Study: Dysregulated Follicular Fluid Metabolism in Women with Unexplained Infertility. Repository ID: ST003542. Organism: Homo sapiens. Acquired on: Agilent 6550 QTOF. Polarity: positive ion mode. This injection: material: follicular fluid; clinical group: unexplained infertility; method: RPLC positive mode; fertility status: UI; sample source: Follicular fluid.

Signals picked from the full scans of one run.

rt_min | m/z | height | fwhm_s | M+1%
6.63 | 172.0551 | 2.4e3 | 42 | -
6.68 | 331.1259 | 7.7e3 | 35 | -
6.68 | 442.3297 | 4.9e3 | 16 | -
6.68 | 488.3352 | 3.5e3 | 14 | -
6.68 | 425.3033 | 2.2e3 | 14 | -
6.68 | 272.1249 | 1.9e3 | 16 | -
6.73 | 305.1536 | 2.5e4 | 13 | 29
6.73 | 468.2054 | 2.4e4 | 13 | 21
6.73 | 294.1631 | 2.4e4 | 13 | -
6.73 | 316.1446 | 2.3e4 | 13 | -
6.73 | 534.3407 | 2.2e4 | 12 | 24
6.73 | 625.2739 | 1.9e4 | 13 | -
6.73 | 302.6761 | 1.9e4 | 13 | -
6.73 | 313.1364 | 1.8e4 | 13 | -
6.73 | 541.2537 | 1.5e4 | 10 | -
6.73 | 313.6665 | 1.5e4 | 13 | -
6.73 | 540.2124 | 1.2e4 | 12 | -
6.73 | 184.1663 | 1.2e4 | 19 | -
6.73 | 538.2143 | 1.2e4 | 12 | -
6.73 | 271.1261 | 1.0e4 | 10 | -
6.73 | 661.2418 | 7.9e3 | 13 | -
6.73 | 329.2744 | 2.0e3 | 21 | -
6.80 | 514.1527 | 1.4e4 | 16 | -
6.80 | 622.3553 | 1.2e4 | 10 | -
6.80 | 706.3756 | 1.1e4 | 13 | -
6.80 | 512.1543 | 1.0e4 | 16 | -
6.80 | 754.4328 | 5.5e3 | 25 | -
6.80 | 518.3450 | 5.0e3 | 16 | -
6.80 | 102.0447 | 3.2e3 | 32 | -
6.80 | 444.2908 | 2.6e3 | 29 | -
6.84 | 474.2778 | 2.5e4 | 37 | 31
6.84 | 235.1653 | 2.4e4 | 40 | 17
6.84 | 115.0520 | 2.3e4 | 83 | 16
6.84 | 486.2590 | 2.1e4 | 37 | 32
6.84 | 295.1130 | 1.9e4 | 37 | -
6.84 | 397.1947 | 1.4e4 | 34 | 26
6.84 | 453.1610 | 1.2e4 | 37 | 30
6.84 | 103.0524 | 1.1e4 | 37 | -
6.84 | 107.0836 | 1.1e4 | 37 | -
6.84 | 230.2439 | 1.0e4 | 67 | -
6.84 | 441.2014 | 9.1e3 | 40 | 44
6.84 | 277.1764 | 7.7e3 | 37 | -
6.84 | 104.0601 | 7.2e3 | 34 | -
6.84 | 399.3193 | 6.6e3 | 41 | -
6.84 | 149.0934 | 6.0e3 | 43 | -
6.84 | 127.0355 | 5.6e3 | 74 | -
6.84 | 290.2638 | 5.5e3 | 43 | -
6.84 | 244.2230 | 5.3e3 | 43 | -
6.84 | 485.2630 | 5.2e3 | 40 | -
6.84 | 846.4308 | 5.0e3 | 23 | -
6.84 | 458.2434 | 4.9e3 | 37 | -
6.84 | 476.2550 | 4.2e3 | 43 | -
6.84 | 500.2905 | 4.1e3 | 32 | -
6.84 | 490.2718 | 3.9e3 | 37 | -
6.84 | 459.2162 | 3.3e3 | 34 | -
6.84 | 214.2124 | 3.2e3 | 27 | -
6.84 | 444.2341 | 3.1e3 | 34 | -
6.84 | 322.2062 | 3.0e3 | 18 | -
6.84 | 147.0619 | 2.9e3 | 28 | -
6.84 | 263.1244 | 2.6e3 | 18 | -
6.84 | 219.1699 | 2.6e3 | 89 | -
6.84 | 129.0528 | 2.5e3 | 29 | -
6.84 | 499.1562 | 2.5e3 | 16 | -
6.84 | 536.2072 | 2.2e3 | 23 | -
6.84 | 759.3878 | 2.2e3 | 12 | -
6.84 | 122.0944 | 2.1e3 | 12 | -
6.84 | 330.2587 | 1.9e3 | 16 | -
6.89 | 471.2996 | 1.6e4 | 31 | -
6.89 | 117.0679 | 1.2e4 | 43 | -
6.89 | 430.3238 | 1.0e4 | 18 | -
6.89 | 133.0624 | 6.4e3 | 49 | -
6.89 | 233.1859 | 5.1e3 | 67 | -
6.89 | 414.2220 | 3.6e3 | 16 | -
6.89 | 532.3604 | 3.4e3 | 11 | -
6.89 | 519.1787 | 3.0e3 | 32 | -
6.89 | 339.2447 | 3.0e3 | 18 | -
6.89 | 277.1021 | 2.8e3 | 26 | -
6.89 | 224.1973 | 2.7e3 | 31 | -
6.89 | 402.2932 | 2.4e3 | 13 | -
6.89 | 920.3573 | 2.2e3 | 16 | -
6.94 | 538.2913 | 2.5e4 | 13 | 25
6.94 | 669.2997 | 2.1e4 | 15 | -
6.94 | 512.2312 | 1.3e4 | 13 | -
6.94 | 455.2434 | 1.1e4 | 40 | -
6.94 | 364.1283 | 8.9e3 | 13 | 34
6.94 | 705.2674 | 7.9e3 | 13 | -
6.94 | 411.2167 | 3.8e3 | 28 | -
6.94 | 803.4141 | 3.1e3 | 21 | -
6.94 | 440.2053 | 2.7e3 | 28 | -
6.99 | 578.3672 | 2.5e4 | 13 | -
6.99 | 293.1396 | 2.3e4 | 13 | -
6.99 | 296.1463 | 1.3e4 | 13 | -
6.99 | 514.2285 | 8.1e3 | 13 | -
6.99 | 582.2401 | 6.9e3 | 13 | -
6.99 | 798.4584 | 6.4e3 | 23 | 42
6.99 | 317.2055 | 5.7e3 | 28 | -
6.99 | 358.2529 | 5.4e3 | 30 | -
6.99 | 343.2612 | 3.8e3 | 15 | -
6.99 | 219.1191 | 2.8e3 | 37 | -
7.06 | 249.1805 | 1.8e4 | 35 | 15
7.06 | 531.2815 | 1.2e4 | 22 | 38
7.06 | 558.1780 | 8.2e3 | 15 | -
7.06 | 546.3411 | 7.0e3 | 15 | -
7.06 | 556.1799 | 6.6e3 | 12 | -
7.06 | 750.4023 | 6.5e3 | 15 | -
7.06 | 288.2482 | 3.1e3 | 25 | -
7.06 | 485.2305 | 2.9e3 | 21 | -
7.06 | 438.3144 | 2.7e3 | 18 | -
7.06 | 473.2672 | 2.6e3 | 38 | -
7.06 | 399.7327 | 2.6e3 | 16 | -
7.06 | 193.1188 | 2.5e3 | 50 | -
7.10 | 633.2507 | 1.1e4 | 28 | 47
7.10 | 272.2538 | 8.5e3 | 31 | -
7.10 | 317.1299 | 6.9e3 | 30 | -
7.10 | 302.2099 | 5.8e3 | 31 | -
7.10 | 343.2896 | 5.4e3 | 25 | -
7.10 | 254.2436 | 5.2e3 | 37 | -
7.10 | 240.2280 | 4.2e3 | 27 | -
7.10 | 424.2229 | 3.6e3 | 17 | -
7.10 | 301.1743 | 3.5e3 | 23 | -
7.10 | 530.2894 | 2.8e3 | 18 | -
7.10 | 478.2908 | 2.8e3 | 25 | -
7.10 | 366.2580 | 2.6e3 | 38 | -
7.10 | 370.3367 | 2.6e3 | 12 | -
7.10 | 161.0933 | 2.2e3 | 40 | -
7.15 | 535.0272 | 2.5e4 | 22 | 26
7.15 | 352.1490 | 2.3e4 | 25 | 24
7.15 | 842.4843 | 1.3e4 | 22 | 37
7.15 | 582.3169 | 1.3e4 | 12 | -
7.15 | 847.4387 | 6.0e3 | 24 | -
7.15 | 430.2573 | 5.7e3 | 25 | -
7.15 | 421.7456 | 5.0e3 | 22 | 55
7.15 | 351.2083 | 4.0e3 | 43 | -
7.15 | 372.2129 | 4.0e3 | 22 | -
7.15 | 263.1451 | 3.3e3 | 40 | -
7.15 | 347.1631 | 3.2e3 | 39 | -
7.15 | 285.1801 | 2.7e3 | 15 | -
7.15 | 430.2925 | 2.6e3 | 15 | -
7.15 | 325.1275 | 2.3e3 | 30 | -
7.15 | 207.1703 | 2.2e3 | 52 | -
7.19 | 622.3918 | 2.0e4 | 12 | -
7.19 | 318.1605 | 1.7e4 | 12 | -
7.19 | 369.2297 | 1.6e4 | 9 | -
7.19 | 713.3255 | 1.5e4 | 12 | -
7.19 | 386.1421 | 1.3e4 | 15 | -
7.19 | 383.6628 | 1.3e4 | 12 | -
7.19 | 629.3051 | 1.2e4 | 12 | -
7.19 | 749.2926 | 6.9e3 | 12 | -
7.19 | 556.2571 | 6.7e3 | 12 | -
7.19 | 362.2251 | 6.3e3 | 17 | -
7.19 | 413.2337 | 4.0e3 | 20 | -
7.19 | 241.1328 | 3.6e3 | 27 | -
7.19 | 432.7360 | 3.3e3 | 17 | -
7.19 | 221.1485 | 2.8e3 | 70 | -
7.19 | 155.0984 | 2.2e3 | 18 | -
7.25 | 318.2944 | 1.2e4 | 27 | -
7.25 | 388.9982 | 6.9e3 | 27 | -
7.25 | 281.2213 | 5.5e3 | 35 | -
7.25 | 209.1263 | 4.3e3 | 29 | -
7.25 | 794.4283 | 4.2e3 | 12 | -
7.25 | 406.2334 | 4.2e3 | 15 | -
7.25 | 386.9999 | 3.0e3 | 12 | -
7.25 | 400.2114 | 2.9e3 | 12 | -
7.25 | 597.3300 | 2.6e3 | 12 | -
7.25 | 469.2839 | 2.2e3 | 15 | -
7.31 | 368.2736 | 2.5e4 | 29 | 31
7.31 | 344.2741 | 1.8e4 | 27 | 19
7.31 | 414.2338 | 1.6e4 | 24 | -
7.31 | 369.1760 | 1.6e4 | 27 | -
7.31 | 268.2590 | 1.3e4 | 35 | -
7.31 | 299.2317 | 1.3e4 | 35 | 24
7.31 | 119.0471 | 1.3e4 | 118 | -
7.31 | 473.3146 | 1.1e4 | 39 | -
7.31 | 441.7817 | 9.1e3 | 34 | 55
7.31 | 137.0934 | 7.9e3 | 46 | -
7.31 | 590.3662 | 7.2e3 | 15 | -
7.31 | 288.2847 | 6.7e3 | 34 | -
7.31 | 237.1077 | 5.9e3 | 41 | -
7.31 | 256.2592 | 5.3e3 | 72 | -
7.31 | 713.4118 | 5.3e3 | 27 | -
7.31 | 357.2079 | 4.9e3 | 17 | -
7.31 | 356.2737 | 4.9e3 | 47 | -
7.31 | 244.2597 | 3.7e3 | 20 | -
7.31 | 313.1169 | 3.6e3 | 21 | -
7.31 | 327.1400 | 3.4e3 | 50 | -
7.31 | 579.2618 | 3.3e3 | 51 | -
7.31 | 326.0936 | 2.8e3 | 24 | -
7.31 | 412.2963 | 2.8e3 | 18 | -
7.31 | 314.2644 | 2.8e3 | 33 | -
7.35 | 886.5100 | 2.5e4 | 19 | 42
7.35 | 452.2711 | 1.3e4 | 22 | 45
7.35 | 443.7584 | 1.2e4 | 22 | 52
7.35 | 891.4650 | 1.0e4 | 19 | 40
7.35 | 280.1579 | 8.5e3 | 36 | -
7.35 | 435.2448 | 8.4e3 | 22 | -
7.35 | 454.7485 | 8.1e3 | 22 | -
7.35 | 269.2041 | 3.7e3 | 36 | -
7.35 | 386.2296 | 2.8e3 | 36 | -
7.35 | 310.1966 | 2.7e3 | 27 | -
7.35 | 206.0860 | 2.6e3 | 15 | -
7.40 | 750.4377 | 2.4e4 | 12 | -
7.40 | 405.6761 | 2.0e4 | 15 | 38
7.40 | 133.0841 | 1.8e4 | 74 | -
7.40 | 408.1539 | 1.4e4 | 15 | -
7.40 | 503.2982 | 1.4e4 | 39 | -
7.40 | 757.3512 | 1.1e4 | 12 | -
7.40 | 177.1097 | 1.1e4 | 69 | -
7.40 | 384.2356 | 9.8e3 | 15 | -
7.40 | 258.2749 | 8.9e3 | 63 | -
7.40 | 457.2215 | 7.4e3 | 42 | -
7.40 | 390.1675 | 6.9e3 | 15 | -
7.40 | 383.1807 | 5.5e3 | 12 | -
7.40 | 544.2971 | 4.9e3 | 48 | -
7.40 | 221.1346 | 4.8e3 | 42 | -
7.40 | 392.2700 | 3.5e3 | 24 | -
7.40 | 173.1293 | 3.3e3 | 42 | -
7.40 | 375.1939 | 3.2e3 | 60 | -
7.40 | 217.1012 | 2.7e3 | 55 | -
7.44 | 340.1722 | 1.9e4 | 12 | -
7.44 | 666.4173 | 1.5e4 | 12 | -
7.44 | 311.2243 | 8.1e3 | 59 | -
7.44 | 121.0261 | 7.7e3 | 36 | -
7.44 | 214.2489 | 6.8e3 | 30 | -
7.44 | 273.2164 | 5.2e3 | 60 | -
7.44 | 363.1284 | 5.1e3 | 27 | -
7.44 | 313.2793 | 3.3e3 | 27 | -
7.44 | 388.2990 | 2.8e3 | 15 | -
7.50 | 205.0824 | 2.0e4 | 33 | -
7.50 | 935.4904 | 1.6e4 | 17 | 46
7.50 | 109.0629 | 1.3e4 | 51 | -
7.50 | 279.2063 | 8.0e3 | 45 | -
7.50 | 634.3923 | 7.1e3 | 15 | -
7.50 | 629.4469 | 5.2e3 | 27 | -
7.50 | 428.2709 | 4.1e3 | 12 | -
7.50 | 129.0656 | 2.8e3 | 33 | -
7.50 | 155.0822 | 2.4e3 | 17 | -
7.55 | 465.7714 | 2.5e4 | 17 | 49
7.55 | 476.7617 | 1.8e4 | 17 | 56
7.55 | 468.2490 | 1.4e4 | 17 | 44
7.55 | 457.2573 | 1.4e4 | 17 | 54
7.55 | 479.2398 | 8.4e3 | 27 | -
7.55 | 314.2167 | 7.3e3 | 68 | -
7.55 | 145.0986 | 6.6e3 | 87 | -
7.55 | 958.5643 | 5.4e3 | 15 | -
7.55 | 159.1137 | 5.3e3 | 84 | -
7.55 | 527.7774 | 4.1e3 | 15 | -
7.55 | 239.1748 | 3.8e3 | 39 | -
7.55 | 171.1138 | 2.9e3 | 38 | -
7.55 | 585.2631 | 2.8e3 | 15 | -
7.55 | 513.2274 | 2.6e3 | 17 | -
7.55 | 291.1895 | 2.5e3 | 20 | -
7.59 | 415.7330 | 2.1e4 | 11 | -
7.59 | 794.4634 | 1.5e4 | 15 | -
7.59 | 406.2476 | 1.5e4 | 15 | -
7.59 | 430.1673 | 1.4e4 | 15 | -
7.59 | 428.6889 | 1.1e4 | 15 | 46
7.59 | 427.2726 | 7.1e3 | 11 | -
7.59 | 412.1803 | 6.9e3 | 11 | -
7.59 | 588.3248 | 5.1e3 | 39 | -
7.59 | 449.3188 | 4.6e3 | 18 | -
7.59 | 504.2992 | 4.0e3 | 27 | -
7.59 | 607.2561 | 3.1e3 | 18 | -
7.59 | 513.3284 | 2.6e3 | 11 | -
7.64 | 414.2951 | 2.4e4 | 30 | -
7.64 | 432.3067 | 1.2e4 | 44 | -
7.64 | 385.6789 | 1.2e4 | 12 | -
7.64 | 710.4433 | 8.3e3 | 12 | -
7.64 | 255.2069 | 7.7e3 | 78 | -
7.64 | 131.0831 | 4.7e3 | 76 | -
7.64 | 450.3159 | 4.5e3 | 27 | -
7.64 | 347.2139 | 3.7e3 | 39 | -
7.64 | 667.2295 | 3.1e3 | 11 | -
7.69 | 479.2704 | 2.5e4 | 18 | 43
7.69 | 490.2625 | 2.4e4 | 18 | 47
7.69 | 979.5166 | 2.3e4 | 15 | 43
7.69 | 478.3817 | 1.6e4 | 39 | 30
7.69 | 501.2555 | 1.3e4 | 12 | 55
7.69 | 472.2979 | 9.5e3 | 30 | -
7.69 | 498.2449 | 9.4e3 | 21 | -
7.69 | 549.7906 | 7.2e3 | 15 | -
7.69 | 547.8145 | 6.7e3 | 12 | -
7.69 | 358.2880 | 3.7e3 | 45 | -
7.69 | 280.2584 | 3.5e3 | 30 | -
7.69 | 336.3051 | 3.4e3 | 21 | -
7.69 | 215.1756 | 3.3e3 | 33 | -
7.69 | 147.1137 | 3.0e3 | 106 | -
7.75 | 165.1243 | 7.5e3 | 60 | -
7.75 | 345.2364 | 6.9e3 | 38 | -
7.75 | 449.3138 | 5.0e3 | 21 | -
7.75 | 435.2130 | 4.0e3 | 52 | -
7.75 | 476.2544 | 3.3e3 | 18 | -
7.75 | 453.2880 | 3.2e3 | 38 | -
7.75 | 495.3732 | 2.9e3 | 15 | -
7.80 | 455.3065 | 2.2e4 | 38 | 33
7.80 | 723.4283 | 1.7e4 | 12 | -
7.80 | 807.4476 | 1.7e4 | 13 | -
7.80 | 428.2618 | 1.5e4 | 15 | 42
7.80 | 407.6917 | 1.3e4 | 12 | -
7.80 | 452.1803 | 1.3e4 | 13 | -
7.80 | 450.7018 | 1.2e4 | 13 | -
7.80 | 151.1089 | 7.1e3 | 75 | -
7.80 | 453.1797 | 6.8e3 | 13 | -
7.80 | 286.2129 | 3.8e3 | 39 | -
7.80 | 419.2215 | 3.1e3 | 85 | -
7.80 | 283.2367 | 2.9e3 | 12 | -
7.85 | 569.3232 | 1.8e4 | 15 | 47
7.85 | 150.1251 | 1.7e4 | 21 | -
7.85 | 520.2581 | 1.6e4 | 18 | -
7.85 | 571.8027 | 9.5e3 | 15 | 57
7.85 | 335.2739 | 7.4e3 | 27 | -
7.85 | 394.2880 | 6.5e3 | 35 | -
7.85 | 257.1859 | 6.3e3 | 59 | -
7.85 | 433.3213 | 5.4e3 | 62 | -
7.85 | 560.8135 | 4.8e3 | 15 | -
7.85 | 293.1691 | 3.4e3 | 18 | -
7.85 | 398.3087 | 3.0e3 | 18 | -
7.90 | 532.8244 | 2.6e4 | 12 | 36
7.90 | 501.1846 | 7.4e3 | 27 | -
7.90 | 583.3402 | 6.0e3 | 18 | -
7.90 | 380.3308 | 5.2e3 | 24 | -
7.90 | 293.2063 | 4.8e3 | 78 | -
7.90 | 253.2101 | 4.7e3 | 27 | -
7.90 | 195.1183 | 3.3e3 | 63 | -
7.90 | 546.2420 | 3.2e3 | 12 | -
7.90 | 338.2256 | 3.0e3 | 18 | -
7.94 | 459.7587 | 2.1e4 | 12 | -
7.94 | 447.3033 | 1.4e4 | 36 | 37
7.94 | 450.2753 | 1.2e4 | 15 | -
7.94 | 472.7144 | 1.2e4 | 11 | -
7.94 | 474.1936 | 9.6e3 | 11 | -
7.94 | 851.4729 | 7.8e3 | 11 | -
7.94 | 475.1995 | 4.9e3 | 12 | -
7.94 | 447.2023 | 4.7e3 | 17 | -
7.94 | 412.2861 | 3.9e3 | 33 | -
7.99 | 542.2712 | 2.5e4 | 17 | -
7.99 | 591.3423 | 2.2e4 | 11 | 47
7.99 | 545.7810 | 2.0e4 | 12 | 38
7.99 | 547.3241 | 1.8e4 | 35 | -
7.99 | 406.2124 | 1.4e4 | 11 | -
7.99 | 429.7048 | 1.1e4 | 11 | -
7.99 | 593.8161 | 1.1e4 | 17 | 63
7.99 | 379.2969 | 6.3e3 | 23 | -
7.99 | 592.3501 | 5.8e3 | 14 | -
7.99 | 582.8273 | 5.3e3 | 14 | -
7.99 | 492.2585 | 3.5e3 | 11 | -
7.99 | 329.2408 | 3.2e3 | 53 | -
8.05 | 557.3146 | 1.4e4 | 11 | 46
8.05 | 429.2912 | 1.3e4 | 45 | -
8.05 | 255.0796 | 9.2e3 | 51 | -
8.05 | 544.3147 | 8.2e3 | 15 | -
8.05 | 568.8519 | 6.0e3 | 11 | -
8.05 | 179.1396 | 5.1e3 | 50 | -
8.05 | 582.3315 | 3.9e3 | 12 | -
8.05 | 261.1273 | 3.3e3 | 97 | -
8.09 | 431.3087 | 1.6e4 | 68 | -
8.09 | 448.7593 | 1.3e4 | 17 | -
8.09 | 472.2887 | 1.1e4 | 15 | -
8.09 | 396.3045 | 8.1e3 | 39 | -
8.09 | 396.3222 | 7.8e3 | 24 | -
8.09 | 571.8184 | 5.9e3 | 12 | -
8.09 | 478.2265 | 4.3e3 | 18 | -
8.09 | 303.2264 | 4.2e3 | 65 | -
8.09 | 282.2741 | 4.1e3 | 68 | -
8.09 | 311.1832 | 3.8e3 | 24 | -
8.14 | 467.2268 | 2.6e4 | 15 | -
8.14 | 613.3510 | 2.4e4 | 15 | 52
8.14 | 406.2428 | 2.3e4 | 15 | -
8.14 | 425.2170 | 2.0e4 | 12 | -
8.14 | 569.3415 | 2.0e4 | 12 | 60
8.14 | 470.2351 | 1.9e4 | 12 | -
8.14 | 417.2329 | 1.9e4 | 17 | -
8.14 | 833.4604 | 1.8e4 | 9 | -
8.14 | 493.7274 | 1.7e4 | 12 | -
8.14 | 856.5358 | 1.4e4 | 12 | -
8.14 | 326.2635 | 1.4e4 | 30 | -
8.14 | 615.8297 | 1.1e4 | 18 | 68
8.14 | 546.3210 | 1.1e4 | 15 | -
8.14 | 593.2631 | 1.0e4 | 15 | 53
8.14 | 591.2792 | 9.5e3 | 57 | -
8.14 | 183.0989 | 8.4e3 | 30 | -
8.14 | 604.8405 | 7.5e3 | 15 | -
8.14 | 572.8037 | 6.6e3 | 12 | -
8.14 | 427.2760 | 4.9e3 | 38 | -
8.14 | 330.2416 | 4.5e3 | 24 | -
8.14 | 312.1543 | 4.1e3 | 45 | -
8.14 | 243.1709 | 4.0e3 | 21 | -
8.20 | 590.3628 | 1.7e4 | 15 | -
8.20 | 354.2946 | 1.2e4 | 30 | 31
8.20 | 355.2389 | 8.5e3 | 30 | -
8.20 | 295.2215 | 8.4e3 | 51 | -
8.20 | 395.2889 | 6.1e3 | 65 | -
8.25 | 635.3679 | 2.5e4 | 15 | 54
8.25 | 440.3500 | 1.2e4 | 27 | -
8.25 | 372.3047 | 1.1e4 | 33 | -
8.25 | 637.8421 | 1.1e4 | 18 | 72
8.25 | 277.2113 | 7.1e3 | 54 | -
8.25 | 597.2897 | 6.9e3 | 18 | -
8.25 | 605.8570 | 5.4e3 | 30 | -
8.25 | 378.3148 | 4.7e3 | 21 | -
8.25 | 383.3243 | 4.7e3 | 36 | -
